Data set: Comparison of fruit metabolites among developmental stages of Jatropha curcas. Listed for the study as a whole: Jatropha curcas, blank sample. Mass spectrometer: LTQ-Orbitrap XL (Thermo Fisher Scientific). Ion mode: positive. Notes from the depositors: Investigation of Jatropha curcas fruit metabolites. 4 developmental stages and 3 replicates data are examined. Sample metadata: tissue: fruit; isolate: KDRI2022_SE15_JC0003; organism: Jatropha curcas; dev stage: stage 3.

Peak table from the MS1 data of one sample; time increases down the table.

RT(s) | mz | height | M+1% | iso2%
273 | 104.115 | 5.6e4 | - | -
273 | 195.123 | 3.8e4 | - | -
275 | 300.289 | 6.1e4 | - | -
275 | 178.027 | 4.2e4 | - | -
275 | 812.920 | 4.0e4 | - | -
280 | 562.838 | 3.2e5 | 36 | -
280 | 553.268 | 7.1e4 | 79 | -
280 | 123.039 | 5.9e4 | - | -
282 | 161.030 | 9.5e4 | - | -
282 | 194.147 | 8.9e4 | - | -
282 | 586.264 | 7.1e4 | - | -
282 | 217.989 | 6.9e4 | - | -
282 | 570.594 | 6.0e4 | - | -
285 | 151.029 | 2.1e5 | - | -
285 | 110.005 | 1.9e5 | - | -
285 | 432.937 | 1.1e5 | - | -
285 | 170.060 | 5.3e4 | - | -
286 | 153.036 | 9.4e4 | - | -
288 | 252.985 | 1.2e5 | - | -
288 | 280.980 | 1.2e5 | - | -
288 | 223.983 | 9.3e4 | - | -
288 | 124.025 | 7.8e4 | - | -
288 | 187.057 | 6.3e4 | - | -
288 | 460.433 | 6.3e4 | - | -
288 | 639.885 | 4.2e4 | - | -
289 | 496.910 | 4.1e5 | 48 | 51
289 | 143.051 | 3.4e5 | - | -
289 | 339.968 | 2.2e5 | - | -
289 | 412.921 | 1.6e5 | 35 | -
289 | 286.959 | 1.5e5 | - | -
289 | 249.046 | 1.4e5 | - | -
289 | 338.971 | 1.3e5 | 62 | -
289 | 444.984 | 1.2e5 | - | -
289 | 151.049 | 9.6e4 | - | -
289 | 110.509 | 9.2e4 | - | -
289 | 431.437 | 9.1e4 | - | -
289 | 474.430 | 8.8e4 | - | -
289 | 253.485 | 8.5e4 | - | -
289 | 380.963 | 8.4e4 | 68 | -
289 | 397.958 | 7.6e4 | - | -
289 | 287.960 | 6.5e4 | - | -
289 | 346.975 | 6.4e4 | - | -
289 | 151.046 | 5.8e4 | - | -
289 | 620.244 | 5.7e4 | - | -
289 | 313.970 | 5.7e4 | - | -
289 | 183.957 | 5.3e4 | - | -
289 | 134.996 | 5.1e4 | - | -
289 | 668.880 | 5.0e4 | - | -
289 | 103.561 | 4.8e4 | - | -
289 | 224.984 | 4.4e4 | - | -
289 | 490.611 | 3.9e4 | - | -
291 | 151.039 | 4.1e5 | 15 | 15
291 | 139.528 | 2.9e5 | - | -
291 | 130.041 | 2.9e5 | - | -
291 | 310.976 | 2.8e5 | - | -
291 | 410.924 | 2.7e5 | - | -
291 | 119.014 | 1.9e5 | - | -
291 | 131.521 | 1.5e5 | - | -
291 | 499.908 | 1.4e5 | - | -
291 | 475.929 | 1.2e5 | 58 | -
291 | 131.543 | 1.0e5 | - | -
291 | 151.045 | 8.8e4 | - | -
291 | 253.984 | 8.2e4 | - | -
291 | 518.922 | 8.1e4 | 68 | -
291 | 265.010 | 7.9e4 | - | -
291 | 266.982 | 7.9e4 | - | -
291 | 289.985 | 7.5e4 | - | -
291 | 281.978 | 7.0e4 | - | -
291 | 517.923 | 6.8e4 | - | -
291 | 125.040 | 6.5e4 | - | -
291 | 402.937 | 6.5e4 | - | -
291 | 240.953 | 6.5e4 | - | -
291 | 401.281 | 6.3e4 | - | -
291 | 612.887 | 6.1e4 | - | -
291 | 537.937 | 6.0e4 | - | -
291 | 120.013 | 6.0e4 | - | -
291 | 556.967 | 5.7e4 | - | -
291 | 569.396 | 5.6e4 | - | -
291 | 544.590 | 5.2e4 | 132 | -
291 | 633.403 | 5.1e4 | - | -
291 | 382.462 | 5.1e4 | - | -
291 | 208.082 | 4.7e4 | - | -
291 | 669.880 | 4.6e4 | - | -
291 | 471.913 | 4.6e4 | - | -
291 | 314.954 | 4.5e4 | - | -
291 | 243.016 | 3.8e4 | - | -
292 | 105.004 | 4.0e5 | - | -
292 | 261.031 | 3.5e5 | 25 | 32
292 | 384.927 | 3.4e5 | 35 | 17
292 | 270.946 | 3.4e5 | 27 | 24
292 | 122.537 | 3.3e5 | - | -
292 | 269.949 | 3.0e5 | - | -
292 | 228.108 | 3.0e5 | - | -
292 | 329.006 | 2.4e5 | - | -
292 | 269.011 | 1.9e5 | - | -
292 | 582.895 | 1.6e5 | 47 | -
292 | 411.925 | 1.4e5 | - | -
292 | 417.940 | 1.4e5 | - | -
292 | 165.051 | 1.4e5 | - | -
292 | 417.440 | 1.3e5 | - | -
292 | 546.417 | 1.3e5 | - | -
292 | 219.985 | 1.2e5 | - | -
292 | 296.943 | 1.2e5 | - | -
292 | 443.987 | 1.2e5 | - | -
292 | 532.420 | 1.2e5 | 100 | -
292 | 331.004 | 1.2e5 | - | -
292 | 281.480 | 1.1e5 | - | -
292 | 367.466 | 1.1e5 | 60 | -
292 | 584.892 | 1.1e5 | - | -
292 | 338.968 | 1.1e5 | - | -
292 | 583.895 | 1.0e5 | 92 | -
292 | 431.938 | 9.9e4 | - | -
292 | 368.464 | 9.9e4 | - | -
292 | 396.962 | 9.7e4 | - | -
292 | 545.418 | 9.7e4 | 94 | -
292 | 524.905 | 9.2e4 | - | -
292 | 543.923 | 9.0e4 | - | -
292 | 474.931 | 8.8e4 | - | -
292 | 475.429 | 8.5e4 | - | -
292 | 553.922 | 7.7e4 | - | -
292 | 610.890 | 7.5e4 | - | -
292 | 698.874 | 7.0e4 | 70 | -
292 | 461.932 | 6.9e4 | - | -
292 | 582.584 | 6.9e4 | 82 | -
292 | 419.938 | 6.9e4 | - | -
292 | 611.891 | 6.8e4 | - | -
292 | 188.730 | 6.2e4 | - | -
292 | 446.936 | 5.8e4 | 89 | -
292 | 460.933 | 5.8e4 | - | -
292 | 267.981 | 5.2e4 | - | -
292 | 140.028 | 5.2e4 | - | -
292 | 188.733 | 5.2e4 | - | -
292 | 188.711 | 5.1e4 | - | -
292 | 188.720 | 5.1e4 | - | -
292 | 489.927 | 4.8e4 | - | -
292 | 188.742 | 4.7e4 | - | -
292 | 626.887 | 4.6e4 | - | -
292 | 188.717 | 4.6e4 | - | -
292 | 340.928 | 4.5e4 | - | -
292 | 102.055 | 4.3e4 | - | -
292 | 336.922 | 4.1e4 | - | -
292 | 296.083 | 4.0e4 | - | -
294 | 157.015 | 4.0e5 | - | -
294 | 303.078 | 3.7e5 | 25 | 27
294 | 188.077 | 3.3e5 | - | -
294 | 114.988 | 3.3e5 | - | -
294 | 218.984 | 3.2e5 | - | -
294 | 383.930 | 2.9e5 | - | -
294 | 134.045 | 2.9e5 | - | -
294 | 175.045 | 2.7e5 | - | -
294 | 283.027 | 2.7e5 | 21 | 23
294 | 227.985 | 2.3e5 | - | -
294 | 216.072 | 2.0e5 | - | -
294 | 122.532 | 1.9e5 | - | -
294 | 123.041 | 1.8e5 | - | -
294 | 395.961 | 1.7e5 | - | -
294 | 468.915 | 1.6e5 | 50 | 64
294 | 211.093 | 1.6e5 | - | -
294 | 546.918 | 1.5e5 | 79 | -
294 | 400.940 | 1.4e5 | - | -
294 | 170.070 | 1.3e5 | - | -
294 | 112.068 | 1.2e5 | - | -
294 | 192.062 | 1.2e5 | - | -
294 | 451.951 | 1.2e5 | - | -
294 | 366.965 | 1.2e5 | - | -
294 | 269.995 | 1.1e5 | - | -
294 | 146.030 | 1.1e5 | - | -
294 | 174.025 | 1.0e5 | - | -
294 | 167.067 | 1.0e5 | - | -
294 | 113.532 | 1.0e5 | - | -
294 | 220.982 | 9.8e4 | - | -
294 | 199.246 | 9.2e4 | - | -
294 | 231.035 | 8.9e4 | - | -
294 | 170.073 | 8.8e4 | - | -
294 | 490.944 | 7.8e4 | 82 | -
294 | 526.903 | 7.7e4 | - | -
294 | 531.420 | 7.6e4 | - | -
294 | 288.042 | 7.4e4 | - | -
294 | 357.001 | 7.0e4 | - | -
294 | 347.974 | 6.7e4 | - | -
294 | 288.957 | 6.6e4 | - | -
294 | 401.940 | 6.6e4 | - | -
294 | 461.432 | 6.6e4 | - | -
294 | 302.058 | 6.3e4 | - | -
294 | 582.395 | 6.3e4 | - | -
294 | 447.934 | 6.3e4 | - | -
294 | 119.515 | 6.3e4 | - | -
294 | 248.157 | 6.2e4 | - | -
294 | 188.724 | 6.1e4 | - | -
294 | 355.981 | 5.6e4 | - | -
294 | 188.736 | 5.6e4 | - | -
294 | 525.904 | 5.5e4 | - | -
294 | 188.727 | 5.5e4 | - | -
294 | 188.714 | 5.4e4 | - | -
294 | 107.001 | 5.0e4 | - | -
294 | 225.982 | 4.9e4 | - | -
294 | 188.739 | 4.9e4 | - | -
294 | 696.876 | 4.8e4 | - | -
294 | 613.889 | 4.3e4 | - | -
294 | 445.985 | 3.9e4 | - | -
295 | 132.999 | 4.3e5 | 13 | -
295 | 295.969 | 3.6e5 | 11 | 16
295 | 311.973 | 3.1e5 | 31 | -
295 | 442.987 | 2.0e5 | - | -
295 | 239.967 | 1.9e5 | - | -
295 | 190.980 | 1.7e5 | - | -
295 | 195.621 | 1.5e5 | - | -
295 | 418.439 | 1.5e5 | 69 | -
295 | 315.000 | 1.2e5 | - | -
295 | 102.034 | 1.1e5 | - | -
295 | 432.436 | 9.7e4 | - | -
295 | 223.995 | 9.3e4 | - | -
295 | 641.884 | 9.3e4 | - | -
295 | 140.526 | 9.2e4 | - | -
295 | 103.051 | 9.0e4 | - | -
295 | 192.977 | 8.5e4 | - | -
295 | 267.929 | 7.9e4 | - | -
295 | 290.983 | 7.2e4 | - | -
295 | 381.961 | 7.0e4 | - | -
295 | 245.995 | 6.5e4 | - | -
295 | 109.522 | 6.4e4 | - | -
295 | 194.975 | 6.2e4 | - | -
295 | 126.040 | 6.2e4 | - | -
295 | 342.089 | 4.8e4 | - | -
295 | 273.974 | 4.7e4 | - | -
295 | 230.124 | 4.6e4 | - | -
295 | 568.896 | 4.4e4 | - | -
295 | 188.745 | 4.1e4 | - | -
295 | 647.900 | 4.0e4 | - | -
297 | 125.986 | 3.5e5 | - | -
297 | 263.934 | 2.5e5 | - | -
297 | 149.953 | 2.1e5 | - | -
297 | 265.931 | 1.4e5 | - | -
297 | 330.007 | 1.0e5 | - | -
297 | 304.960 | 9.7e4 | - | -
297 | 454.909 | 7.4e4 | - | -
297 | 188.085 | 7.2e4 | - | -
297 | 153.949 | 5.7e4 | - | -
297 | 299.901 | 5.4e4 | - | -
298 | 167.013 | 1.8e5 | - | -
298 | 255.939 | 1.5e5 | - | -
298 | 608.923 | 6.0e4 | - | -
298 | 296.966 | 5.3e4 | - | -
298 | 264.120 | 4.0e4 | - | -
300 | 215.994 | 2.2e5 | - | -
300 | 253.135 | 2.2e5 | - | -
300 | 549.271 | 7.9e4 | - | -
300 | 184.986 | 5.6e4 | - | -
300 | 586.264 | 5.6e4 | 82 | -
301 | 570.929 | 7.4e4 | 52 | -
303 | 562.337 | 4.1e5 | - | -
303 | 411.204 | 3.0e5 | 47 | -
303 | 177.034 | 3.0e5 | - | -
303 | 141.959 | 2.9e5 | - | -
303 | 436.342 | 8.0e4 | 38 | -
303 | 411.955 | 7.0e4 | - | -
303 | 235.184 | 6.3e4 | - | -
303 | 553.602 | 6.1e4 | 64 | -
303 | 154.014 | 4.7e4 | - | -
303 | 546.278 | 4.5e4 | - | -
305 | 411.454 | 3.6e5 | - | -
305 | 182.985 | 2.1e5 | - | -
305 | 381.035 | 9.8e4 | - | -
305 | 1146.755 | 8.3e4 | 59 | 28
305 | 300.290 | 4.9e4 | - | -
305 | 297.242 | 4.7e4 | - | -
305 | 150.058 | 4.6e4 | - | -
305 | 284.018 | 4.5e4 | - | -
305 | 342.300 | 3.9e4 | - | -
307 | 1118.723 | 1.3e5 | 65 | 25
307 | 132.004 | 7.9e4 | - | -
307 | 249.206 | 6.0e4 | - | -
307 | 235.186 | 5.2e4 | - | -
307 | 235.176 | 5.2e4 | - | -
307 | 202.997 | 5.1e4 | - | -
307 | 281.248 | 4.7e4 | - | -
307 | 236.178 | 4.6e4 | - | -
307 | 109.579 | 4.2e4 | - | -
307 | 237.091 | 3.9e4 | - | -
307 | 155.107 | 3.9e4 | - | -
307 | 469.354 | 3.9e4 | - | -
307 | 641.271 | 3.8e4 | - | -
309 | 195.088 | 1.7e5 | - | -
309 | 328.321 | 8.6e4 | 24 | -
309 | 625.276 | 7.4e4 | - | -
309 | 199.180 | 5.9e4 | - | -
309 | 199.029 | 5.4e4 | - | -
309 | 102.013 | 5.3e4 | - | -
309 | 208.191 | 4.9e4 | - | -
309 | 153.095 | 4.6e4 | - | -
309 | 545.944 | 4.5e4 | - | -
309 | 113.964 | 4.0e4 | - | -
309 | 151.096 | 3.8e4 | - | -
310 | 818.412 | 2.2e5 | 72 | -
310 | 551.351 | 1.1e5 | 94 | -
310 | 218.060 | 9.6e4 | - | -
310 | 267.268 | 6.1e4 | - | -
310 | 607.265 | 5.0e4 | 38 | -
310 | 145.068 | 5.0e4 | - | -
310 | 223.058 | 5.0e4 | - | -
310 | 297.058 | 4.9e4 | - | -
310 | 553.260 | 4.4e4 | - | -
310 | 269.247 | 4.3e4 | - | -
310 | 195.063 | 4.0e4 | - | -
312 | 177.034 | 3.5e5 | 9 | -
312 | 283.263 | 3.0e5 | 21 | -
312 | 540.612 | 3.0e5 | 74 | -
312 | 116.071 | 2.9e5 | - | -
312 | 115.087 | 2.5e5 | - | -
312 | 130.086 | 2.2e5 | - | -
312 | 1101.696 | 2.1e5 | 74 | 23
312 | 148.116 | 1.6e5 | - | -
312 | 204.027 | 1.0e5 | - | -
312 | 102.093 | 8.0e4 | - | -
312 | 176.032 | 7.4e4 | - | -
312 | 382.029 | 6.7e4 | - | -
312 | 179.013 | 6.5e4 | - | -
312 | 143.040 | 6.0e4 | - | -
312 | 175.090 | 5.3e4 | - | -
314 | 171.149 | 3.9e5 | - | -
314 | 391.284 | 2.8e5 | 23 | -
314 | 130.008 | 1.8e5 | - | -
314 | 134.987 | 1.4e5 | - | -
314 | 163.133 | 1.1e5 | - | -
314 | 255.232 | 1.0e5 | - | -
314 | 201.008 | 1.0e5 | - | -
314 | 358.030 | 9.8e4 | - | -
314 | 145.050 | 9.2e4 | - | -
314 | 1123.678 | 8.0e4 | 70 | -
314 | 131.052 | 7.5e4 | - | -
314 | 134.063 | 7.1e4 | - | -
314 | 166.036 | 6.5e4 | - | -
314 | 431.035 | 6.2e4 | - | -
314 | 119.107 | 6.2e4 | - | -
314 | 309.165 | 5.8e4 | - | -
314 | 120.024 | 5.5e4 | - | -
314 | 282.021 | 5.1e4 | - | -
314 | 129.576 | 4.8e4 | - | -
314 | 162.070 | 4.8e4 | - | -
316 | 201.993 | 4.6e5 | - | -
316 | 221.023 | 2.4e5 | - | -
316 | 362.985 | 1.2e5 | - | -
316 | 410.967 | 8.2e4 | - | -
316 | 178.977 | 7.1e4 | - | -
316 | 403.999 | 6.8e4 | - | -
316 | 144.982 | 5.7e4 | - | -
316 | 834.407 | 5.6e4 | 76 | -
316 | 262.050 | 5.5e4 | - | -
316 | 189.980 | 5.2e4 | - | -
316 | 473.093 | 5.1e4 | - | -
316 | 235.175 | 4.6e4 | - | -
318 | 429.240 | 1.8e5 | 26 | -
318 | 821.405 | 6.3e4 | 55 | -
318 | 156.077 | 5.7e4 | - | -
320 | 829.393 | 1.9e5 | 94 | -
320 | 320.866 | 7.4e4 | - | -
320 | 236.905 | 7.2e4 | - | -
320 | 848.371 | 7.2e4 | 88 | -
320 | 174.938 | 5.9e4 | - | -
320 | 189.052 | 5.1e4 | - | -
320 | 293.188 | 4.7e4 | - | -
322 | 296.804 | 4.5e5 | - | -
322 | 174.886 | 2.7e5 | - | -
322 | 364.791 | 2.5e5 | - | -
322 | 196.868 | 2.4e5 | - | -
322 | 258.899 | 2.3e5 | - | -
322 | 214.840 | 2.2e5 | - | -
322 | 280.830 | 2.1e5 | - | -
322 | 448.753 | 2.1e5 | - | -
322 | 342.861 | 1.8e5 | - | -
322 | 321.219 | 1.8e5 | 18 | -
322 | 647.237 | 1.7e5 | 40 | -
322 | 616.676 | 1.3e5 | - | -
322 | 201.089 | 1.2e5 | - | -
322 | 228.909 | 7.2e4 | - | -
322 | 287.162 | 6.8e4 | - | -
322 | 335.198 | 5.4e4 | - | -
322 | 662.733 | 5.4e4 | - | -
322 | 245.115 | 4.2e4 | - | -
322 | 578.771 | 4.1e4 | - | -
324 | 380.765 | 4.0e5 | - | -
324 | 464.727 | 2.4e5 | - | -
324 | 510.784 | 2.1e5 | - | -
324 | 548.688 | 1.9e5 | - | -
324 | 532.714 | 1.4e5 | - | -
324 | 632.650 | 1.3e5 | - | -
324 | 382.764 | 1.2e5 | - | -
324 | 716.611 | 1.1e5 | - | -
324 | 700.637 | 1.0e5 | - | -
324 | 466.725 | 9.6e4 | - | -
324 | 784.599 | 9.5e4 | - | -
324 | 800.573 | 8.6e4 | - | -
324 | 550.686 | 8.0e4 | - | -
324 | 884.535 | 7.7e4 | - | -
324 | 718.609 | 6.3e4 | - | -
324 | 802.571 | 6.3e4 | - | -
324 | 634.648 | 5.9e4 | - | -
324 | 428.821 | 5.7e4 | - | -
324 | 914.618 | 4.6e4 | - | -
324 | 307.167 | 4.5e4 | - | -
